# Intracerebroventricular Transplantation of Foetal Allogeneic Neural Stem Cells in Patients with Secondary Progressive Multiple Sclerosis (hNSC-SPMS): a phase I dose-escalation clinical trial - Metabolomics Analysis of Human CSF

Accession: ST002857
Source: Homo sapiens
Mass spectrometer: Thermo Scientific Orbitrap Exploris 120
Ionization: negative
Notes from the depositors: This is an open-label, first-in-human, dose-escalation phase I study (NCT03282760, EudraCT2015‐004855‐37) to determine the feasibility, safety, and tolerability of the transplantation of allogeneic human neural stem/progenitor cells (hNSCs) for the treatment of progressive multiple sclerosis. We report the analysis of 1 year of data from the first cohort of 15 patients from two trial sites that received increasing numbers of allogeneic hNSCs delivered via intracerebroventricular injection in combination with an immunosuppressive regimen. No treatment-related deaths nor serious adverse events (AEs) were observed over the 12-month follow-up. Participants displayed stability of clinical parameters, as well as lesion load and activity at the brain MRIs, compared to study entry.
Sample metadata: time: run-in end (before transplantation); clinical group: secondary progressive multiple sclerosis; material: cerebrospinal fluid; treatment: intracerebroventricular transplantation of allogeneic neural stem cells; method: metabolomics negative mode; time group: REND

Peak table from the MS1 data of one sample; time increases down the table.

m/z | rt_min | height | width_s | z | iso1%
433.1027 | 2.48 | 1.3e6 | 3 | - | -
435.0989 | 2.48 | 2.6e5 | 1 | - | -
786.0542 | 2.48 | 1.4e5 | 1 | - | -
217.8539 | 2.48 | 1.0e5 | 6 | - | -
223.7984 | 2.48 | 8.8e4 | 2 | - | -
138.8601 | 2.48 | 8.7e4 | 6 | - | -
881.0828 | 2.48 | 6.9e4 | 3 | - | -
659.0273 | 2.48 | 3.4e5 | 2 | 1 | 45
316.0569 | 2.48 | 3.4e5 | 2 | - | -
317.0546 | 2.48 | 2.6e5 | 2 | - | -
787.0511 | 2.48 | 1.8e5 | 1 | - | -
588.0547 | 2.48 | 8.6e4 | 3 | - | -
404.2929 | 2.48 | 8.6e4 | 2 | - | -
427.0672 | 2.49 | 5.6e5 | 2 | 1 | 26
357.0682 | 2.49 | 1.8e5 | 2 | - | -
301.0409 | 2.49 | 1.7e5 | 2 | - | -
785.0535 | 2.49 | 1.7e5 | 1 | - | -
426.1867 | 2.49 | 1.3e5 | 4 | - | -
526.2032 | 2.49 | 1.2e5 | 5 | - | -
377.2992 | 2.49 | 1.2e5 | 6 | - | -
509.0101 | 2.49 | 1.0e5 | 2 | - | -
224.8035 | 2.49 | 9.9e4 | 5 | - | -
376.0241 | 2.49 | 8.5e4 | 2 | - | -
419.1516 | 2.49 | 8.2e4 | 5 | - | -
673.0978 | 2.49 | 8.2e4 | 2 | - | -
450.0929 | 2.49 | 5.6e5 | 2 | 1 | 38
463.1130 | 2.49 | 1.9e5 | 2 | - | -
775.2018 | 2.49 | 1.8e5 | 2 | 1 | 63
180.0336 | 2.49 | 1.5e5 | 5 | - | -
932.1310 | 2.49 | 1.5e5 | 3 | - | -
377.2902 | 2.49 | 1.4e5 | 6 | - | -
171.1391 | 2.49 | 1.3e5 | 6 | - | -
549.2897 | 2.49 | 1.2e5 | 5 | - | -
391.0909 | 2.49 | 1.2e5 | 1 | - | -
351.0521 | 2.49 | 1.0e5 | 6 | - | -
467.1234 | 2.49 | 9.1e4 | 4 | - | -
159.9425 | 2.49 | 8.2e4 | 6 | - | -
223.0823 | 2.49 | 7.5e4 | 4 | - | -
434.1022 | 2.50 | 3.0e5 | 3 | - | -
269.2122 | 2.50 | 2.4e5 | 1 | - | -
307.1944 | 2.50 | 2.2e5 | 4 | - | -
945.1826 | 2.50 | 1.3e5 | 6 | 1 | 69
485.2709 | 2.50 | 9.5e4 | 4 | - | -
377.0213 | 2.50 | 9.0e4 | 2 | - | -
376.2975 | 2.50 | 1.0e6 | 6 | - | -
351.2028 | 2.50 | 4.9e5 | 6 | - | -
248.0799 | 2.50 | 3.8e5 | 7 | - | -
271.2279 | 2.50 | 3.8e5 | 2 | - | -
451.0571 | 2.50 | 1.8e5 | 3 | - | -
277.0513 | 2.50 | 1.2e5 | 5 | - | -
160.0378 | 2.50 | 1.2e5 | 4 | - | -
613.0756 | 2.50 | 1.2e5 | 2 | - | -
508.0306 | 2.50 | 1.1e5 | 4 | - | -
66.0098 | 2.50 | 1.0e5 | 5 | - | -
649.0526 | 2.50 | 9.4e4 | 2 | - | -
227.0149 | 2.50 | 9.0e4 | 5 | - | -
551.3627 | 2.50 | 7.6e4 | 5 | - | -
372.0657 | 2.50 | 7.5e4 | 4 | - | -
357.0138 | 2.50 | 9.6e5 | 3 | 1 | 29
493.0695 | 2.50 | 8.3e5 | 1 | 1 | 23
523.0622 | 2.50 | 8.1e5 | 1 | 1 | 38
521.1000 | 2.50 | 7.0e5 | 3 | 1 | 30
417.3406 | 2.50 | 6.9e5 | 5 | 1 | 19
445.0848 | 2.50 | 6.1e5 | 2 | 1 | 29
510.0598 | 2.50 | 6.1e5 | 1 | 1 | 28
487.0340 | 2.50 | 3.9e5 | 2 | 1 | 16
561.0356 | 2.50 | 3.7e5 | 3 | - | -
579.1247 | 2.50 | 3.4e5 | 2 | - | -
327.0942 | 2.50 | 2.9e5 | 1 | - | -
306.1966 | 2.50 | 1.9e5 | 6 | - | -
672.1490 | 2.50 | 1.9e5 | 3 | 1 | 56
450.1146 | 2.50 | 1.8e5 | 2 | - | -
581.1221 | 2.50 | 1.0e5 | 2 | - | -
560.0387 | 2.51 | 2.9e5 | 1 | - | -
723.1076 | 2.51 | 1.5e5 | 2 | - | -
724.1080 | 2.51 | 1.3e5 | 1 | - | -
587.0577 | 2.51 | 7.3e4 | 2 | - | -
563.0328 | 2.51 | 7.3e4 | 3 | - | -
133.9918 | 2.51 | 6.8e4 | 4 | - | -
65.0145 | 2.51 | 5.6e5 | 6 | - | -
259.1191 | 2.51 | 3.0e5 | 1 | - | -
277.1296 | 2.51 | 2.0e5 | 1 | - | -
725.1049 | 2.51 | 1.5e5 | 2 | 1 | 46
372.2940 | 2.51 | 8.5e4 | 5 | - | -
291.2000 | 2.51 | 8.2e4 | 4 | - | -
673.0794 | 2.51 | 6.9e4 | 4 | - | -
645.1304 | 2.52 | 1.2e6 | 2 | 1 | 60
520.1035 | 2.52 | 1.0e6 | 2 | - | -
555.4815 | 2.52 | 8.6e5 | 1 | 1 | 31
263.2016 | 2.52 | 7.7e5 | 1 | - | -
649.1249 | 2.52 | 2.7e5 | 2 | 1 | 25
299.2017 | 2.52 | 2.1e5 | 1 | - | -
307.1891 | 2.52 | 1.8e5 | 2 | - | -
341.2696 | 2.52 | 1.8e5 | 2 | - | -
275.0364 | 2.52 | 1.3e5 | 6 | - | -
580.1255 | 2.52 | 1.3e5 | 3 | - | -
391.2889 | 2.52 | 1.2e5 | 5 | - | -
393.2960 | 2.52 | 1.1e5 | 4 | - | -
565.1088 | 2.52 | 8.7e4 | 2 | - | -
732.1159 | 2.52 | 8.5e4 | 2 | - | -
